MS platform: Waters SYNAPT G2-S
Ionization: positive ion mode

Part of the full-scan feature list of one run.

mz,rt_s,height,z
365.1935,443,1.5e3,-
351.2142,443,1.4e3,-
267.6011,443,1.3e3,-
542.2496,443,1.3e3,-
805.4040,443,1.3e3,-
345.1669,443,1.2e3,-
544.1792,447,2.5e3,-
268.6017,447,2.5e3,-
368.1878,447,2.4e3,-
564.2283,447,2.4e3,-
181.1010,447,2.3e3,-
598.2113,447,2.3e3,-
562.1892,447,2.3e3,-
195.1166,447,2.2e3,-
481.7410,447,2.2e3,2
366.1724,447,2.2e3,-
812.3914,447,2.2e3,-
278.6110,447,2.1e3,-
792.9158,447,2.1e3,-
801.4014,447,1.9e3,-
822.8800,447,1.9e3,-
811.3900,447,1.8e3,-
166.0760,447,1.8e3,-
820.8755,447,1.8e3,-
417.2235,447,1.7e3,-
243.1741,447,1.6e3,-
813.8884,447,1.6e3,-
580.2003,447,1.5e3,-
343.1904,447,1.5e3,-
277.1946,447,1.4e3,-
255.1741,447,1.4e3,-
835.3731,447,1.4e3,-
411.2885,447,1.4e3,-
436.1443,447,1.3e3,-
301.0750,447,1.3e3,-
444.2565,447,1.3e3,-
170.1082,447,1.3e3,-
263.1788,447,1.3e3,-
168.0813,452,2.5e3,-
613.2406,452,2.4e3,-
237.1483,452,2.4e3,-
241.1583,452,2.1e3,-
401.2289,452,2.1e3,-
261.1461,452,2.1e3,-
291.1565,452,2.0e3,-
215.1435,452,1.2e3,-
215.1792,456,2.5e3,-
105.0700,456,2.2e3,-
287.2001,456,2.2e3,-
140.9934,456,1.0e3,-
475.3362,461,2.5e3,-
456.3173,461,1.8e3,-
319.1895,461,1.4e3,-
494.2562,461,1.4e3,-
485.2863,464,2.2e3,-
173.0788,464,1.6e3,-
271.2052,464,1.3e3,-
810.5843,464,1.2e3,-
141.9585,464,1.2e3,-
213.1463,464,9.7e2,-
239.0888,464,7.7e2,-
520.3078,468,1.5e3,-
395.2935,468,1.4e3,-
219.1377,468,9.5e2,-
593.2655,468,9.4e2,-
835.6684,468,8.4e2,-
213.8896,468,7.3e2,-
469.2913,473,1.8e3,-
487.3385,473,1.5e3,-
241.8843,473,1.3e3,-
163.1478,473,7.1e2,-
347.2207,473,6.2e2,-
329.1718,473,6.2e2,-
125.9646,473,5.3e2,-
399.1770,476,1.5e3,-
345.2018,476,1.5e3,-
466.2909,476,1.0e3,-
140.9896,476,1.0e3,-
137.9652,476,7.9e2,-
441.2960,476,7.1e2,-
243.8839,481,2.4e3,-
568.2620,481,1.6e3,-
478.2948,481,1.1e3,-
191.1434,481,1.1e3,-
410.7611,481,1.0e3,-
443.2765,481,9.4e2,-
402.2370,481,8.0e2,-
109.9696,481,7.9e2,-
401.7377,481,7.0e2,-
104.9543,481,5.8e2,-
351.2147,485,1.4e3,-
245.8796,485,1.1e3,-
560.3316,485,7.2e2,-
102.9547,490,1.4e3,-
471.3105,490,1.4e3,-
133.9747,490,1.0e3,-
486.2635,490,1.0e3,-
179.0638,490,1.0e3,-
101.9574,490,7.4e2,-
119.9571,490,6.7e2,-
174.0902,490,5.7e2,-
100.5104,494,1.6e3,-
267.2102,494,1.3e3,-
231.1372,494,1.2e3,-
122.9643,494,1.0e3,-
112.9670,494,1.0e3,-
184.8870,494,6.7e2,-
401.1947,497,2.5e3,-
171.1000,497,1.7e3,-
291.1934,497,1.2e3,-
217.8847,497,1.1e3,-
303.1937,497,1.0e3,-
786.6004,497,9.0e2,-
211.1482,497,7.7e2,-
259.1672,502,2.4e3,-
299.1991,502,2.4e3,-
492.3070,502,2.3e3,-
307.1875,502,2.2e3,-
361.1996,502,1.6e3,-
443.2031,502,1.2e3,-
558.2182,502,1.2e3,-
383.3287,506,2.2e3,-
419.2710,506,2.1e3,-
466.2747,506,1.0e3,-
185.1147,506,9.1e2,-
138.9805,506,8.2e2,-
107.0858,511,2.5e3,-
556.2217,515,2.1e3,-
500.3028,515,1.8e3,-
431.2357,515,1.8e3,-
799.6669,515,9.8e2,-
140.0682,520,2.5e3,-
165.9909,520,2.3e3,-
199.1806,520,1.1e3,-
215.1257,520,1.0e3,-
109.1013,524,1.9e3,-
277.2151,527,2.3e3,-
341.2084,527,1.9e3,-
189.1639,527,1.8e3,-
149.1328,527,1.4e3,-
813.5224,532,1.8e3,-
643.2810,532,1.7e3,-
385.3320,532,1.6e3,-
790.4486,541,2.1e3,-
786.4517,545,2.0e3,-
744.4034,550,2.0e3,-
750.4165,550,1.8e3,-
842.4768,563,2.5e3,-
845.4974,563,2.3e3,-
776.4679,563,2.2e3,-
750.4523,566,2.2e3,-
811.6645,571,2.3e3,-
811.4970,571,1.8e3,-
829.4957,575,2.4e3,-
834.4838,575,2.3e3,-
591.2555,575,1.9e3,-
199.1806,575,1.6e3,-
844.4847,580,2.2e3,-
140.0682,580,2.2e3,-
687.5623,580,2.1e3,-
808.4631,580,1.7e3,-
701.5507,580,1.7e3,-
719.5349,584,2.4e3,-
817.5533,584,2.4e3,-
810.4848,588,2.5e3,-
826.4865,588,2.3e3,-
135.1169,588,2.2e3,-
832.5169,588,2.1e3,-
758.4658,588,1.6e3,-
707.5362,593,1.9e3,-
783.0621,596,1.4e3,-
726.4643,601,2.1e3,-
759.6942,601,1.5e3,-
759.9144,601,1.4e3,2
759.0503,601,8.7e2,-
759.2553,601,8.5e2,-
759.1001,601,8.2e2,3
759.8876,605,7.7e2,-
769.5551,610,2.4e3,2
600.5035,610,1.1e3,-
759.7964,610,8.7e2,-
759.8163,610,5.7e2,2
760.1627,613,8.0e2,3
133.0637,613,6.7e2,-
575.4986,617,2.4e3,-
781.5054,617,1.8e3,-
820.5354,617,1.5e3,-
714.4719,617,1.4e3,-
370.3550,617,1.0e3,-
759.6225,617,9.9e2,2
725.5489,622,2.5e3,1
812.5249,622,2.5e3,-
844.5071,622,1.9e3,-
828.5127,625,2.2e3,-
778.5351,625,2.0e3,-
820.4967,625,1.4e3,-
626.5168,625,8.9e2,-
836.4821,630,1.9e3,-
830.5223,630,9.1e2,-
735.5467,630,7.1e2,-
811.5014,630,5.9e2,-
829.5291,634,1.7e3,-
849.5703,634,1.2e3,-
773.5106,634,1.2e3,-
213.1103,634,9.8e2,-
786.5149,634,8.0e2,-
774.5250,638,2.1e3,-
807.0643,638,1.6e3,-
800.5387,638,1.5e3,-
834.5435,638,1.2e3,-
832.0738,638,1.2e3,-
360.2433,638,1.0e3,-
764.4973,638,8.3e2,-
763.4559,638,6.9e2,-
687.5388,638,6.1e2,-
150.1029,638,5.5e2,-
814.6784,642,9.9e2,-
770.4949,642,8.5e2,-
826.5364,645,1.9e3,-
382.3155,645,9.2e2,-
819.0667,645,7.6e2,-
732.5599,645,7.3e2,-
691.5822,650,2.0e3,-
747.4924,650,1.5e3,-
833.5884,650,1.3e3,-
701.5242,650,8.5e2,-
311.2557,650,5.7e2,-
176.1181,650,5.3e2,-
690.5799,654,2.5e3,-
832.5663,654,2.3e3,-
768.5883,654,1.5e3,-
695.5322,654,1.3e3,-
236.1676,654,8.9e2,-
165.1136,654,6.9e2,-
849.6923,654,5.1e2,-
720.5369,659,1.2e3,-
786.4925,659,7.4e2,-
756.5509,662,2.3e3,1
724.6218,662,2.1e3,1
788.5440,662,1.9e3,-
719.5312,662,1.6e3,-
726.6348,662,1.5e3,-
662.4019,662,1.1e3,-
825.5285,662,6.5e2,-
840.5775,667,2.2e3,1
798.5665,667,1.6e3,-
708.6284,667,1.3e3,-
784.4838,667,1.3e3,-
315.1775,667,8.7e2,-
413.2679,667,7.3e2,-
230.1438,667,6.2e2,-
797.5512,671,2.0e3,-
775.5169,671,1.4e3,-
625.5183,671,1.2e3,-
686.5529,671,1.1e3,-
824.5487,671,7.8e2,-
702.5323,671,6.8e2,-
761.5682,671,5.9e2,-
610.1823,674,2.4e3,-
775.5619,674,2.2e3,1
798.5558,674,1.7e3,-
719.5217,674,8.7e2,-
109.0763,674,8.4e2,-
708.6181,674,7.6e2,-
756.5031,674,6.8e2,-
774.5644,679,2.3e3,-
615.4540,679,2.2e3,-
273.1670,679,1.5e3,-
174.1280,679,1.4e3,-
703.5431,679,1.2e3,-
273.0945,679,9.7e2,-
782.6605,679,9.0e2,-
778.4922,679,7.8e2,-
187.1263,679,7.4e2,-
794.5183,682,1.5e3,-
797.5327,682,1.5e3,-
817.5729,682,1.2e3,-
365.1345,682,1.1e3,-
709.6302,682,8.9e2,-
752.5238,682,6.7e2,-
133.0637,682,6.2e2,-
179.0640,687,2.1e3,-
215.1256,687,1.7e3,-
125.1077,687,1.5e3,-
687.5681,687,1.5e3,1
845.5474,687,1.4e3,-
185.1148,687,8.8e2,-
800.5807,687,7.5e2,-
727.5422,687,7.1e2,-
645.4114,687,6.2e2,-
805.4988,687,6.2e2,-
301.0753,687,4.7e2,-
301.1396,687,4.1e2,-
173.0787,691,1.8e3,-
687.5584,691,1.5e3,-
261.1095,691,1.2e3,-
711.5684,691,7.7e2,-
230.1433,691,7.3e2,-
201.0736,691,7.0e2,-
711.6463,691,5.6e2,-
233.0787,691,5.3e2,-
756.5586,691,5.3e2,-
114.0911,691,5.3e2,-
734.6438,691,3.8e2,-
125.0826,695,2.1e3,-
816.5634,695,2.0e3,-
123.0921,695,1.7e3,-
838.5658,695,1.3e3,-
814.5690,695,1.3e3,-
810.4997,695,1.1e3,-
718.6102,695,1.0e3,1
138.1028,695,1.0e3,-
625.5118,695,7.9e2,-
813.5229,695,7.4e2,1
704.5501,695,6.5e2,-
669.5176,695,6.3e2,-
839.6355,695,4.2e2,1
740.5250,699,1.6e3,-
711.5070,699,1.2e3,-
659.3868,699,1.1e3,-
421.7990,699,6.8e2,-
731.5311,699,5.0e2,-
720.5491,699,4.3e2,-
763.5113,702,2.3e3,-
813.5985,702,1.1e3,-
846.5606,702,8.7e2,-
825.5779,702,7.1e2,-
751.5247,702,6.9e2,-
784.5232,702,6.8e2,-
405.1721,702,5.4e2,-
806.5138,702,4.9e2,-
377.1195,702,4.7e2,-
823.5571,707,1.9e3,-
816.4909,707,1.3e3,-
836.5211,707,1.2e3,-
810.5370,707,1.1e3,1
485.3024,707,1.1e3,-
767.4598,707,1.0e3,1
712.5855,707,8.7e2,-
703.5771,707,6.2e2,-
690.5797,707,5.2e2,-
755.5357,711,1.8e3,-
798.5967,711,9.6e2,-
726.6409,711,7.9e2,-
835.6689,711,4.3e2,-
680.4730,715,1.9e3,-
782.5483,715,1.8e3,-
842.5637,715,1.3e3,-
804.4834,715,6.9e2,-
795.5756,715,6.7e2,-
812.5074,715,5.8e2,-
800.5754,719,1.6e3,1
111.0918,719,8.9e2,-
826.5788,719,7.5e2,-
818.5865,724,2.4e3,1
776.5180,724,1.9e3,1
773.5051,724,1.6e3,1
792.5421,724,1.4e3,-
842.5868,724,1.3e3,1
823.5699,724,1.2e3,-
836.5373,724,1.2e3,-
775.5660,724,9.9e2,-
833.0858,724,9.5e2,-
826.5936,724,8.4e2,-
771.6084,724,6.6e2,-
747.5579,724,6.5e2,-
789.4810,724,6.1e2,-
814.5999,724,4.7e2,-
282.2220,724,3.9e2,-
837.6203,727,1.9e3,1
703.5567,727,1.9e3,-
843.5222,727,1.6e3,-
812.5230,727,1.1e3,-
709.6322,727,9.4e2,-
773.5165,727,9.3e2,-
177.1132,727,7.8e2,-
144.0814,727,7.6e2,-
245.0992,727,6.2e2,-
133.0767,727,6.1e2,-
702.5205,727,4.8e2,-
733.5348,727,4.6e2,-
834.4999,727,3.8e2,-
774.5731,731,1.4e3,-
130.0654,731,8.8e2,-
848.6122,731,8.7e2,-
799.5850,731,8.4e2,-
738.6409,731,8.0e2,-
261.1309,731,7.0e2,-
176.1183,731,6.2e2,-
691.4785,731,5.7e2,-
801.5122,731,5.3e2,-
368.4249,731,5.0e2,-
823.6448,731,5.0e2,-
150.1026,736,8.4e2,-
696.5728,736,7.8e2,-
702.5392,736,7.3e2,-
843.5723,736,6.9e2,-
799.6033,736,6.3e2,-
786.4923,736,4.6e2,-
726.5540,736,4.4e2,-
